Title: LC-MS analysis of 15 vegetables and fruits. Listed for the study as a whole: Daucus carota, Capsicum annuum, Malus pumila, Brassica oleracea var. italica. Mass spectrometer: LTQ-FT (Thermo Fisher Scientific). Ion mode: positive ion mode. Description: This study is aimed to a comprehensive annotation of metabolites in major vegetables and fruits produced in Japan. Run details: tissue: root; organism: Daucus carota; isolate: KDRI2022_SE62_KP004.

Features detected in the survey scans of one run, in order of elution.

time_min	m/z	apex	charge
3.56	613.685	2.6e3	-
3.56	959.680	1.4e3	-
3.60	841.142	8.8e2	-
3.65	677.022	3.6e3	-
3.89	670.716	1.1e3	-
3.89	847.071	1.1e3	-
3.96	962.254	1.6e3	-
3.96	1124.129	9.2e2	-
4.11	612.647	2.7e3	-
4.11	747.092	2.2e3	-
4.11	615.793	1.5e3	-
4.11	751.772	9.1e2	-
4.21	967.422	1.4e3	-
4.27	750.205	2.6e3	-
4.27	611.610	8.6e2	-
4.29	847.067	1.1e3	-
4.37	562.953	1.0e3	-
4.37	672.802	5.6e2	-
4.41	670.711	9.0e2	-
4.72	614.740	3.0e3	-
4.72	736.419	9.7e2	-
4.78	750.206	2.8e3	-
4.81	967.426	1.4e3	-
5.19	839.171	3.9e3	-
5.24	172.169	5.2e3	-
5.29	217.998	5.9e3	-
5.29	154.990	5.1e3	-
5.29	253.086	3.9e3	-
5.34	846.063	4.6e3	-
5.38	750.203	1.1e4	-
5.38	964.824	7.1e3	-
5.43	673.220	1.4e4	-
5.43	843.094	1.1e4	-
5.43	839.154	3.9e3	-
5.43	245.993	3.6e3	-
5.43	750.986	2.5e3	-
5.47	675.748	1.4e4	-
5.47	967.417	7.7e3	-
5.51	959.673	5.2e3	-
5.55	199.029	5.2e3	-
5.55	751.771	4.1e3	-
5.60	610.567	6.6e3	-
5.77	277.965	2.6e3	-
5.82	391.283	1.5e4	-
5.82	279.159	2.5e3	-
5.88	249.206	2.1e4	-
5.88	287.221	1.1e4	-
5.88	266.232	4.2e3	-
5.88	217.179	3.2e3	-
5.94	199.988	1.9e4	-
5.94	224.011	1.0e4	-
5.94	748.642	8.4e3	-
5.99	331.320	2.1e3	-
6.03	615.789	5.7e3	-
6.03	959.673	5.4e3	-
6.08	250.209	3.4e3	-
6.08	268.204	1.3e3	-
6.13	227.982	1.4e4	-
6.13	182.985	8.3e3	-
6.13	964.827	6.5e3	-
6.25	670.708	4.1e3	-
6.25	319.284	2.9e3	-
6.25	305.269	2.6e3	-
6.30	839.165	3.6e3	-
6.30	391.340	2.0e3	-
6.38	271.187	2.5e3	-
6.48	176.013	3.5e3	-
6.48	173.030	2.9e3	-
6.56	283.262	3.3e3	-
6.62	675.748	1.2e4	-
6.62	750.202	1.1e4	-
6.62	614.737	1.0e4	-
6.62	350.324	2.0e3	-
6.73	195.064	2.2e3	-
6.83	288.224	2.0e3	-
6.88	964.822	6.5e3	-
6.88	332.277	2.2e3	-
6.99	207.159	6.3e3	-
6.99	967.412	5.4e3	-
6.99	199.169	2.0e3	-
7.12	145.049	1.8e3	-
7.18	277.965	2.4e3	-
7.18	217.180	2.0e3	-
7.23	232.980	1.4e3	-
7.32	959.675	4.5e3	-
7.44	846.069	3.9e3	-
7.50	204.967	2.5e3	-
7.63	1221.988	2.4e3	-
7.85	615.791	4.3e3	-
7.85	839.167	3.4e3	-
7.95	847.063	3.3e3	-
8.04	225.994	1.6e3	-
8.10	437.344	4.6e3	-
8.17	325.210	8.2e3	-
8.17	736.386	3.4e3	-
8.23	199.169	2.3e3	-
8.27	235.169	3.6e3	-
8.32	294.263	6.6e3	-
8.32	305.267	2.8e3	-
8.32	232.980	2.8e3	-
8.38	436.341	1.4e4	-
8.38	195.087	5.7e3	-
8.45	324.206	3.0e4	-
8.45	1124.111	3.3e3	-
8.45	279.158	2.9e3	-
8.45	350.324	1.7e3	-
8.59	274.006	4.3e3	-
8.59	333.298	3.6e3	-
8.59	288.226	2.2e3	-
8.66	204.967	2.3e3	-
8.88	331.319	2.8e3	-
8.88	217.179	1.9e3	-
8.95	250.209	2.6e3	-
8.95	229.143	2.1e3	-
8.95	199.169	2.0e3	-
9.07	304.247	4.8e3	-
9.48	327.985	5.9e4	-
9.61	839.162	7.8e4	-
9.61	146.030	7.0e4	-
9.74	670.717	6.9e4	-
9.74	371.957	6.4e4	-
9.79	162.007	5.8e4	-
10.15	436.341	1.2e4	-
10.15	391.284	1.0e4	-
10.20	199.988	7.0e3	-
10.24	198.185	8.6e3	-
10.29	324.206	2.7e4	-
10.33	293.218	1.2e4	-
10.33	287.221	8.3e3	-
10.33	1120.618	6.5e3	-
10.39	147.113	3.8e4	-
10.39	249.206	1.5e4	-
10.39	309.165	9.1e3	-
10.39	294.263	6.6e3	-
10.39	172.169	5.0e3	-
10.64	642.830	7.9e4	-
10.64	390.947	4.9e4	-
10.64	558.870	4.7e4	-
10.72	678.708	5.9e4	-
10.72	635.818	5.3e4	-
10.72	551.858	2.1e4	-
10.88	952.515	6.6e4	-
10.88	287.162	3.5e4	-
10.88	202.030	2.1e4	-
10.88	325.178	1.9e4	-
10.94	429.238	1.5e4	-
11.02	276.871	3.1e4	-
11.07	444.793	7.6e4	-
11.07	190.912	3.6e4	-
11.14	584.714	7.3e4	-
11.14	1050.488	7.2e4	-
11.14	315.950	6.6e4	-
11.14	569.832	4.9e4	-
11.14	378.805	4.8e4	-
11.14	168.930	3.8e4	-
11.21	231.988	4.9e4	-
11.38	736.434	7.6e4	-
11.67	1380.790	7.3e4	-
11.77	428.120	6.3e4	-
11.81	171.076	5.4e4	-
11.89	557.117	3.7e4	-
12.29	355.122	5.4e4	-
12.34	751.764	6.1e4	-
12.34	745.540	4.1e4	-
12.39	679.228	7.9e4	-
12.39	812.269	6.6e4	-
12.39	736.440	5.4e4	-
12.44	198.097	7.4e4	-
12.44	451.143	7.0e4	-
12.44	325.073	6.8e4	-
12.44	261.037	4.9e4	-
12.48	846.066	5.7e4	-
12.48	259.081	5.3e4	-
12.52	469.154	7.1e4	-
12.52	310.113	5.5e4	-
12.52	325.062	4.1e4	-
12.56	523.212	7.9e4	-
12.56	302.089	4.6e4	-
12.56	448.164	4.0e4	-
12.56	325.163	4.0e4	-
12.59	624.230	2.7e4	-
12.63	427.095	5.0e4	-
12.68	191.102	5.8e4	-
12.72	865.315	4.2e4	-
12.84	945.268	5.3e4	-
13.01	271.081	5.3e4	-
13.01	426.162	4.9e4	-
13.01	1380.818	3.8e4	-
13.05	991.338	6.4e4	-
13.05	562.072	4.8e4	-
13.05	736.465	4.8e4	-
13.05	365.105	3.8e4	-
13.10	1189.411	5.4e4	-
13.10	736.444	5.3e4	-
13.15	472.166	4.4e4	-
13.20	1008.351	6.7e4	1
13.20	839.162	5.3e4	-
13.27	547.233	7.8e4	-
13.27	228.050	6.6e4	-
13.27	205.118	5.9e4	-
13.33	448.165	5.0e4	-
13.33	550.234	3.1e4	-
13.37	964.288	3.4e4	-
13.37	653.226	3.0e4	-
13.37	541.139	2.7e4	2
13.37	462.179	2.6e4	-
13.41	638.212	6.3e4	-
13.41	945.266	5.5e4	-
13.45	441.100	5.1e4	-
13.45	527.157	4.6e4	-
13.45	340.123	3.1e4	-
13.49	738.152	5.6e4	-
13.49	793.220	4.8e4	-
13.54	242.086	5.4e4	-
13.54	270.118	4.0e4	-
13.54	712.698	3.2e4	-
13.61	959.670	3.2e4	-
13.68	605.203	7.5e4	-
13.91	751.780	5.7e4	-
14.01	118.086	7.4e4	-
14.01	839.171	6.0e4	-
14.12	885.248	6.2e4	-
14.12	326.144	5.8e4	-
14.27	300.118	5.4e4	-
14.27	274.092	3.5e4	-
14.27	508.362	1.7e4	-
14.40	294.081	6.6e4	-
14.40	352.086	4.2e4	-
14.40	337.087	4.1e4	-
14.40	228.050	3.1e4	-
14.40	264.071	2.2e4	-
14.40	169.013	2.1e4	-
14.40	775.126	1.9e4	-
14.46	667.004	7.4e4	-
14.46	223.044	6.7e4	-
14.46	805.092	5.8e4	-
14.46	462.979	4.6e4	-
14.46	338.071	4.3e4	-
14.46	205.034	4.3e4	-
14.46	320.097	2.6e4	-
14.46	569.129	2.3e4	-
14.51	431.043	2.9e4	-
14.51	310.077	1.7e4	-
14.60	601.068	6.8e4	-
14.60	344.090	2.6e4	-
14.76	198.185	1.3e4	-
14.81	748.642	5.1e4	-
14.81	834.287	4.3e4	-
14.84	355.153	2.5e4	-
14.84	241.154	2.5e4	-
14.88	489.192	2.7e4	-
14.93	475.176	2.9e4	-
14.97	476.157	2.7e4	-
14.97	369.011	2.0e4	-
14.97	432.170	1.5e4	-
14.97	448.164	1.2e4	-
15.02	723.193	4.9e4	-
15.02	351.013	1.9e4	-
15.02	441.100	8.5e3	-
15.08	702.263	4.3e4	-
15.08	365.105	2.2e4	-
15.08	523.208	1.5e4	-
15.08	286.091	9.7e3	-
15.21	573.104	2.9e4	-
15.21	342.084	2.8e4	-
15.21	931.181	1.7e4	-
15.21	329.006	1.2e4	-
15.21	287.979	1.1e4	-
15.21	323.163	1.1e4	-
15.21	342.140	6.8e3	-
15.28	751.131	3.8e4	1
15.28	588.060	2.9e4	-
15.28	846.077	1.2e4	-
15.37	310.113	6.9e4	-
15.37	437.971	5.7e4	-
15.37	619.042	5.1e4	1
15.37	427.016	2.9e4	-
15.37	631.004	2.7e4	-
15.37	426.008	1.5e4	-
15.37	615.034	1.4e4	-
15.37	429.025	1.2e4	-
15.37	440.981	1.1e4	-
15.37	193.070	1.1e4	-
15.37	343.122	1.0e4	-
15.44	423.017	3.9e4	-
15.44	308.021	1.1e4	-
15.51	193.034	5.4e4	-
15.51	234.060	2.5e4	-
15.51	238.092	1.9e4	-
15.64	397.055	1.5e4	-
15.85	379.967	1.4e4	-
15.85	436.341	1.3e4	-
16.02	204.086	1.9e4	-
16.02	964.821	1.7e4	-
16.09	388.181	9.9e3	-
16.14	368.003	9.0e3	-
16.19	839.163	1.2e4	-
16.24	843.095	2.3e4	-
16.24	523.210	7.8e3	-
16.30	322.115	6.4e3	-
16.35	531.063	1.8e4	-
16.35	967.421	1.4e4	-
16.41	195.087	7.8e3	-
16.41	366.284	7.7e3	-
16.41	226.128	5.0e3	-
16.45	461.204	2.2e4	-
16.45	321.961	1.9e4	-
16.45	615.790	1.4e4	-
16.45	473.071	1.2e4	-
16.45	322.969	1.1e4	-
16.53	298.149	2.4e4	-
16.53	219.026	9.9e3	-
16.53	118.086	6.1e3	-
16.59	293.008	2.1e4	-
16.59	622.255	1.4e4	-
16.59	252.180	9.3e3	-
16.65	585.109	9.3e3	-
16.70	962.235	1.5e4	-
16.70	380.920	1.1e4	-
16.76	247.129	6.9e3	-
16.76	229.975	6.3e3	-
16.76	297.081	6.1e3	-
16.79	959.677	1.3e4	-
16.79	339.050	8.1e3	-
16.79	490.174	7.7e3	-
16.84	508.362	1.2e4	-
16.84	376.100	1.1e4	-
16.84	404.300	6.1e3	-
16.89	293.134	1.0e4	-
17.12	749.415	4.9e3	-
17.24	748.642	1.5e4	-
17.24	1124.113	7.7e3	-
17.24	309.094	5.8e3	-
17.38	589.070	6.9e3	-
17.51	322.104	7.2e3	-
17.51	585.097	6.3e3	-
17.68	490.168	7.6e3	-
17.75	615.792	9.0e3	-
17.75	846.068	6.3e3	-
17.80	736.425	8.2e3	-
17.86	310.113	1.7e4	-
17.86	964.825	1.3e4	-
17.86	130.050	5.3e3	-
17.93	472.166	1.3e4	-
17.93	702.267	6.9e3	-
18.00	259.092	6.7e4	1
18.07	391.283	1.1e4	-
18.14	171.076	1.0e4	-
18.21	723.191	9.2e3	-
18.39	242.989	5.9e3	-
18.47	287.221	1.1e4	-
18.47	839.170	8.3e3	-
18.47	264.071	6.7e3	-
18.53	333.296	4.3e3	-
18.77	386.107	1.6e4	-
18.77	464.175	1.0e4	-
18.77	736.430	1.0e4	-
18.84	1127.620	8.1e3	-
18.84	332.278	6.1e3	-
18.89	311.123	1.6e4	-
19.00	374.107	7.8e3	-
19.16	525.200	6.6e4	-
19.22	843.094	2.0e4	-
19.22	964.823	1.5e4	-
19.22	615.790	1.2e4	-
19.28	846.064	8.6e3	-
19.28	749.415	6.1e3	-
19.28	195.087	6.0e3	-
19.33	364.158	8.3e3	-
19.33	193.070	6.6e3	-
19.38	526.200	1.9e4	-
19.38	656.237	7.3e3	-
19.43	967.418	1.5e4	-
19.48	363.155	3.6e4	-
19.48	613.691	2.8e4	-
19.48	519.214	6.8e3	-
19.54	962.238	1.6e4	-
19.60	572.360	1.1e4	-
19.63	634.217	1.2e4	-
19.63	1124.108	1.1e4	-
19.67	1190.419	7.1e4	1
19.67	685.238	5.4e4	-
19.67	527.159	2.8e4	-
19.67	1028.365	2.3e4	-
19.67	748.641	2.0e4	-
19.70	1026.369	4.6e4	-
19.70	325.112	3.4e4	-
19.70	1047.302	2.6e4	-
19.70	145.049	2.1e4	-
19.70	622.257	1.8e4	-
19.70	550.234	1.6e4	-
19.70	637.229	1.4e4	-
19.70	864.315	1.2e4	-
19.70	667.227	1.2e4	-
19.70	472.165	1.0e4	-
19.70	652.238	8.8e3	-
19.70	638.212	8.5e3	-
19.70	223.108	6.8e3	-
19.76	558.087	3.2e4	-
19.76	651.244	2.5e4	-
